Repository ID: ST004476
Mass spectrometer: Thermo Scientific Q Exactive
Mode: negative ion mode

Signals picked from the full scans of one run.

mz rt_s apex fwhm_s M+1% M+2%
121.040 951 1.2e5 2 - -
165.067 951 1.1e5 3 - -
199.134 951 1.1e5 2 - -
169.098 951 1.0e5 2 - -
150.056 951 9.5e4 3 - -
130.039 951 9.5e4 9 - -
155.082 951 9.4e4 3 - -
253.144 951 9.3e4 2 - -
132.057 951 9.1e4 4 - -
187.134 951 8.4e4 2 - -
92.025 951 8.2e4 3 - -
99.045 951 8.1e4 2 - -
138.056 951 7.0e4 5 - -
168.066 951 6.5e4 3 - -
167.082 951 6.4e4 11 - -
271.228 951 6.4e4 4 - -
135.056 951 6.3e4 2 - -
118.030 951 6.0e4 4 - -
227.165 951 5.9e4 5 - -
150.067 951 5.5e4 6 - -
215.051 951 5.4e4 5 - -
116.032 951 4.8e4 12 - -
136.052 951 4.7e4 7 - -
133.997 951 4.6e4 3 - -
148.063 951 4.6e4 21 - -
154.087 951 4.4e4 5 - -
155.046 951 4.2e4 21 - -
127.076 951 4.2e4 29 - -
112.052 952 8.2e4 63 - -
152.083 952 6.7e4 4 - -
96.960 953 4.3e5 5 - -
120.988 953 9.6e4 4 - -
98.974 956 1.5e5 101 - -
121.073 956 7.7e4 3 - -
121.041 956 5.0e4 51 - -
154.940 957 5.1e4 11 - -
118.994 958 3.5e5 7 - -
293.176 959 2.6e5 3 18 -
121.074 959 8.8e4 2 - -
105.955 959 4.2e4 8 - -
119.076 962 2.4e5 5 - -
96.939 962 1.6e5 6 - -
122.025 962 1.5e5 12 - -
148.044 962 8.6e4 3 - -
88.997 962 4.1e4 14 - -
157.006 963 9.4e4 33 - -
155.063 963 5.6e4 6 - -
95.010 963 4.4e4 45 - -
358.887 964 7.0e4 100 - -
346.260 965 1.1e5 5 - -
122.025 966 9.7e4 3 - -
118.993 967 4.0e5 12 - -
332.891 967 7.0e4 59 - -
155.064 967 4.2e4 8 - -
119.076 968 2.9e5 4 - -
194.900 968 5.2e4 21 - -
175.946 968 9.0e4 122 - -
154.940 968 5.7e4 10 - -
255.913 968 4.4e4 36 - -
140.964 968 4.2e4 16 - -
96.939 969 1.5e5 8 - -
122.025 969 1.0e5 4 - -
274.872 969 2.6e5 102 - -
118.994 970 2.2e5 6 - -
106.041 970 2.2e5 3 - -
97.000 970 1.5e5 6 - -
272.924 970 1.2e5 60 - -
374.872 970 4.5e4 57 - -
314.880 972 2.3e5 99 - -
94.951 972 4.4e4 72 - -
374.847 972 4.1e4 67 - -
121.041 973 4.2e4 15 - -
235.181 973 1.9e5 2 - -
135.045 973 1.5e5 18 - -
122.025 973 1.4e5 13 - -
224.165 973 1.3e5 2 - -
169.098 973 1.1e5 2 - -
297.243 973 7.1e4 2 - -
183.077 973 4.3e4 8 - -
133.997 973 4.2e4 40 - -
194.901 975 4.7e4 13 - -
92.011 975 1.6e5 4 - -
76.012 975 9.0e4 3 - -
120.041 975 8.1e4 58 - -
206.067 976 9.1e4 4 - -
94.991 976 7.1e4 4 - -
263.097 976 6.6e4 8 - -
473.218 976 4.7e4 14 - -
280.909 976 4.5e4 119 - -
132.946 976 4.6e4 6 - -
176.944 977 5.4e4 118 - -
140.964 977 4.3e4 7 - -
154.939 978 6.1e4 17 - -
138.980 978 4.1e4 13 - -
119.077 980 3.4e5 5 - -
284.267 980 1.1e5 34 - -
174.937 980 7.1e4 9 - -
118.992 981 1.6e5 4 - -
178.973 982 3.8e5 139 - -
123.036 983 1.2e5 2 - -
120.988 983 8.9e4 4 - -
118.994 984 3.8e5 4 - -
198.983 985 1.0e5 132 - -
294.906 985 6.1e4 114 - -
155.064 985 6.1e4 15 - -
352.849 985 5.8e4 62 - -
156.998 986 2.7e5 78 - -
220.082 987 1.1e5 4 - -
235.181 987 9.7e4 2 - -
96.939 988 1.4e5 30 - -
135.045 988 2.2e5 3 - -
269.212 988 2.1e5 2 - -
159.103 988 2.0e5 2 - -
224.165 988 1.7e5 2 - -
264.109 988 1.6e5 2 - -
122.025 988 1.6e5 5 - -
173.118 988 1.5e5 2 - -
145.087 988 1.4e5 4 - -
213.149 988 1.2e5 2 - -
204.088 988 1.0e5 4 - -
253.144 988 1.0e5 2 - -
211.097 988 8.6e4 2 - -
187.134 988 8.5e4 2 - -
76.012 988 8.4e4 3 - -
167.071 988 6.1e4 2 - -
127.015 988 6.0e4 5 - -
227.165 988 5.3e4 2 - -
201.149 988 5.2e4 3 - -
294.179 988 5.0e4 7 - -
74.988 988 4.3e4 5 - -
126.031 988 4.2e4 5 - -
299.201 988 4.1e4 8 - -
122.025 990 1.2e5 3 - -
94.991 990 6.6e4 5 - -
121.041 990 4.3e4 5 - -
135.045 991 1.0e5 2 - -
141.071 993 4.9e4 26 - -
97.000 994 1.4e5 5 - -
118.994 994 4.4e5 2 - -
237.942 994 5.3e4 124 - -
149.065 997 4.8e4 7 - -
161.045 998 3.6e5 3 - -
123.056 998 3.0e5 2 - -
108.046 998 2.9e5 2 - -
92.011 998 2.4e5 3 - -
111.057 998 2.0e5 2 - -
235.181 998 1.9e5 2 - -
208.082 998 1.8e5 3 - -
144.045 998 1.6e5 3 - -
169.098 998 1.6e5 2 - -
234.098 998 1.5e5 4 - -
185.093 998 1.4e5 3 - -
132.057 998 1.4e5 4 - -
131.035 998 1.3e5 31 - -
171.077 998 1.3e5 3 - -
124.051 998 1.3e5 4 - -
122.025 998 1.3e5 21 - -
141.067 998 1.2e5 3 - -
150.056 998 1.1e5 2 - -
143.035 998 1.1e5 4 - -
346.260 998 1.1e5 2 - -
165.067 998 1.1e5 3 - -
138.067 998 1.0e5 3 - -
204.087 998 1.0e5 3 - -
181.062 998 9.7e4 3 - -
160.061 998 9.7e4 3 - -
155.082 998 9.6e4 5 - -
137.072 998 9.4e4 2 - -
149.045 998 8.3e4 3 - -
153.067 998 8.2e4 4 - -
105.046 998 6.4e4 4 - -
152.083 998 6.1e4 4 - -
167.082 998 5.7e4 3 - -
168.066 998 5.3e4 7 - -
75.029 998 5.3e4 3 - -
91.030 998 5.2e4 3 - -
263.097 998 4.6e4 4 - -
157.062 998 4.4e4 9 - -
183.077 998 4.3e4 4 - -
169.062 998 4.1e4 26 - -
106.041 1001 1.9e5 4 - -
155.063 1004 5.9e4 22 - -
119.078 1004 5.1e4 3 - -
97.000 1005 1.3e5 10 - -
154.940 1007 5.3e4 7 - -
293.997 1007 4.3e4 90 - -
140.964 1007 4.2e4 7 - -
235.181 1008 1.0e5 3 - -
163.080 1008 9.6e4 4 - -
224.165 1008 9.2e4 4 - -
111.057 1008 8.4e4 4 - -
264.109 1008 8.0e4 6 - -
346.260 1008 7.3e4 5 - -
253.144 1008 6.4e4 3 - -
211.097 1008 5.2e4 5 - -
293.176 1009 2.6e5 4 18 -
269.212 1010 1.7e5 4 - -
271.228 1010 6.7e4 7 - -
253.924 1010 4.9e4 105 - -
96.939 1012 1.3e5 21 - -
